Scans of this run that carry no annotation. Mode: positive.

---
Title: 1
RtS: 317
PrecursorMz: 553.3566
mass_to_charge: [101.0612,103.0760,117.0896,131.1063,133.0872,147.1028,161.1188,177.1149,191.1284,205.1460]
h: [0.21,0.61,1.00,0.16,0.22,0.50,0.18,0.25,0.24,0.16]

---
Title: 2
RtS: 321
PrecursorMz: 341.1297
mass_to_charge: [115.0734,136.9249,154.9310,164.8985,172.9426,190.9536,208.9634,299.1839,323.1249,341.1295]
h: [0.09,0.14,0.10,0.08,0.29,0.33,0.18,0.07,0.09,1.00]

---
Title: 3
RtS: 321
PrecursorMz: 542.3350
mass_to_charge: [103.0744,117.0901,133.0857,161.1154,243.1188,319.1746,386.9740,539.3220,539.8630,542.3342]
h: [0.25,0.11,0.14,0.05,0.06,0.07,0.06,0.07,0.08,1.00]

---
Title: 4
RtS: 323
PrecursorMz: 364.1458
mass_to_charge: [99.0017,114.9889,190.9532,196.9746,263.0566,341.1305,344.1315,344.8907,359.1398,361.1354]
h: [0.32,0.36,0.86,0.43,0.29,1.00,0.34,0.38,0.83,0.33]

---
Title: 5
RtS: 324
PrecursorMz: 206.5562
mass_to_charge: [105.0336,105.0771,106.0526,124.0852,150.9888,160.9896,170.0143,179.0015,195.0497,197.0169]
h: [1.00,0.08,0.08,0.08,0.04,0.23,0.07,0.31,0.27,0.38]

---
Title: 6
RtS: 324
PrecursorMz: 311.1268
mass_to_charge: [105.0349,167.0881,256.8975,268.2632,296.7554,311.1284]
h: [0.07,0.05,0.06,0.30,0.03,1.00]

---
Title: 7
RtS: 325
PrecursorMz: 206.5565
mass_to_charge: [105.0338,106.0336,135.1094,160.9900,178.9985,179.0212,195.0499,197.0122,204.0500]
h: [1.00,0.06,0.08,0.25,0.06,0.09,0.07,0.29,0.09]

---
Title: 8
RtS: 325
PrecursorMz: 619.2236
mass_to_charge: [133.0892,267.0508,285.0620,389.0910,390.0935,451.0422,469.0472,470.0536,540.0192,619.2235]
h: [0.05,0.06,0.06,0.07,0.07,0.11,0.32,0.14,0.06,1.00]

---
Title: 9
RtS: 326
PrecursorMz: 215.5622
mass_to_charge: [105.0348,146.9695,160.9853,178.9971,184.0037,192.9581,195.0505,197.0120]
h: [1.00,0.08,0.24,0.44,0.23,0.04,0.21,0.45]

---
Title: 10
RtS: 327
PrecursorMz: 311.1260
mass_to_charge: [142.9405,169.0807,211.1294,219.1383,227.0746,268.2659,281.8903,309.1348,311.1281]
h: [0.36,0.07,0.11,0.06,0.07,0.18,0.08,0.07,1.00]

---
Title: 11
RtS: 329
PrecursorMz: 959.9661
mass_to_charge: [245.0235,364.1136,395.1970,421.2173,433.1539,582.6976,761.7458,845.0244,925.8006,959.9653]
h: [0.20,0.22,0.18,0.26,0.18,0.16,0.20,0.30,0.16,1.00]

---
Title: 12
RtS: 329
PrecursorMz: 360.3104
mass_to_charge: [88.0754,132.1018,217.8928,232.9228,255.2313,271.9229,277.2105,312.9102,341.1249,360.3101]
h: [0.07,0.36,0.09,0.08,0.54,0.10,0.06,0.07,0.11,1.00]

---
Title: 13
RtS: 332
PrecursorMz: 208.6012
mass_to_charge: [98.9724,110.9762,116.0034,132.9957,139.1088,144.9816,175.0008,188.2325,197.0928,199.0999]
h: [0.19,0.12,0.14,0.15,0.19,0.24,0.14,0.13,1.00,0.13]

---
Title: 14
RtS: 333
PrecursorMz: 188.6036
mass_to_charge: [132.9868,159.0809,168.0904,170.0883,177.0942]
h: [0.15,0.21,0.39,0.22,1.00]

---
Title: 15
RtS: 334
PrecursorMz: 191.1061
mass_to_charge: [86.9786,97.0023,109.1002,148.0334,156.9582,165.0705,168.0910,177.0982,179.0973,180.0984]
h: [0.37,0.32,0.39,0.37,0.29,0.31,0.36,1.00,0.37,0.30]

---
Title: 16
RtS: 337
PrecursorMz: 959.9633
mass_to_charge: [131.0685,305.1658,395.9973,600.7034,604.2963,685.7093,818.6130,909.4295,941.4966,959.9728]
h: [0.16,0.21,0.20,0.21,0.17,0.17,0.18,0.17,0.16,1.00]

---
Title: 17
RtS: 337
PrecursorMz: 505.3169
mass_to_charge: [103.0815,117.0903,129.0894,133.0884,147.1021,155.1099,161.1181,177.1136,503.3298,505.3170]
h: [0.25,0.26,0.19,0.14,0.35,0.12,0.28,0.16,0.19,1.00]

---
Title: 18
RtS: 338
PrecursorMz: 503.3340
mass_to_charge: [103.0769,117.0908,131.1084,133.0876,134.0872,143.0938,161.1226,205.1429,475.2905,495.3073]
h: [0.94,1.00,0.61,0.70,0.52,0.31,0.44,0.50,0.39,0.39]

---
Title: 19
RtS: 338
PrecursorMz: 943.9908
mass_to_charge: [301.1272,572.2224,614.3267,618.8043,662.8674,684.7469,689.1691,804.3678,939.6729,943.9938]
h: [0.04,0.04,0.03,0.03,0.04,0.03,0.04,0.04,0.05,1.00]

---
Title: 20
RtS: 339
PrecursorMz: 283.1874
mass_to_charge: [185.1459,205.1975,224.0227,230.1527,253.9414,263.9110,266.9450,283.1867]
h: [0.03,0.03,0.05,0.12,0.19,0.08,0.10,1.00]

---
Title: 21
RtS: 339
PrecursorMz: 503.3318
mass_to_charge: [89.0591,117.0944,131.1085,147.1038,152.1278,249.1698,386.2008,403.3946,411.9001,501.2827]
h: [0.78,0.92,0.75,1.00,0.56,0.59,0.61,0.55,0.56,0.56]

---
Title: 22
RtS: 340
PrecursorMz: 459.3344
mass_to_charge: [104.0771,117.0896,131.1062,161.1175,260.8884,282.2789,283.2817,323.2094,374.8155,459.3307]
h: [0.05,0.09,0.06,0.05,0.05,1.00,0.15,0.05,0.06,0.59]

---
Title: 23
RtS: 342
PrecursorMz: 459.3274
mass_to_charge: [117.0841,133.0924,175.1364,205.1444,235.1523,269.1485,282.2799,434.3322,441.2570,457.2646]
h: [0.27,0.22,0.19,0.19,0.22,0.20,1.00,0.22,0.22,0.21]

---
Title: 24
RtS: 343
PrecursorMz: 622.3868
mass_to_charge: [89.0595,103.0774,117.0911,172.1082,175.1357,368.1432,619.3828,619.9021,620.4194,622.3899]
h: [0.09,0.13,0.20,0.07,0.07,0.07,0.07,0.14,0.11,1.00]

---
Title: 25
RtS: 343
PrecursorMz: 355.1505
mass_to_charge: [142.9405,143.9403,190.9514,268.1605,283.0348,314.1928,332.2162,339.0207,353.1524,355.1510]
h: [0.08,0.06,0.04,0.05,0.04,0.04,0.04,0.05,0.03,1.00]

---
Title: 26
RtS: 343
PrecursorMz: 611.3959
mass_to_charge: [89.0606,117.0896,133.0984,147.0998,161.1158,177.1071,185.1209,193.1403,249.1743,589.0189]
h: [0.72,1.00,0.40,0.77,0.87,0.41,0.42,0.37,0.48,0.41]

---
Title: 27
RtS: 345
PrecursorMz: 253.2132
mass_to_charge: [112.1145,121.0990,155.1752,171.1409,217.1949,219.2089,234.9553,235.2043,237.2369,253.2145]
h: [0.17,0.13,0.18,0.14,0.11,0.17,0.11,0.12,0.19,1.00]

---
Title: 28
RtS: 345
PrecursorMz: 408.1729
mass_to_charge: [261.1812,287.1893,288.1984,303.1617,305.2008,349.1342,367.1450,385.1566,405.9060,406.2353]
h: [0.28,0.49,0.15,0.32,0.13,0.20,0.78,1.00,0.15,0.17]

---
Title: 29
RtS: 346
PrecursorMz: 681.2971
mass_to_charge: [89.0607,355.1525,389.1363,407.1371,521.3952,599.3531,601.3524,602.3392,679.4193,681.2965]
h: [0.09,0.32,0.07,0.07,0.10,0.07,0.17,0.08,0.26,1.00]

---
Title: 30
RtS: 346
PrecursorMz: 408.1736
mass_to_charge: [261.1773,269.1822,287.1909,303.1598,305.1536,305.1983,349.1367,367.1450,385.1606,397.9926]
h: [0.25,0.14,0.47,0.35,0.15,0.30,0.26,0.52,1.00,0.17]

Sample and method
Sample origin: Homo sapiens
Mass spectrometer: maXis
Study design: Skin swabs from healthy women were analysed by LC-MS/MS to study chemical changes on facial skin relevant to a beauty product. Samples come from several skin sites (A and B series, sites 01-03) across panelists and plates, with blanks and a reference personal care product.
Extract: ethanol-water 1:1
Material: facial skin swab
Method: C18 reverse phase, ESI positive, maXis
Clinical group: healthy
Data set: Shiseido skin samples
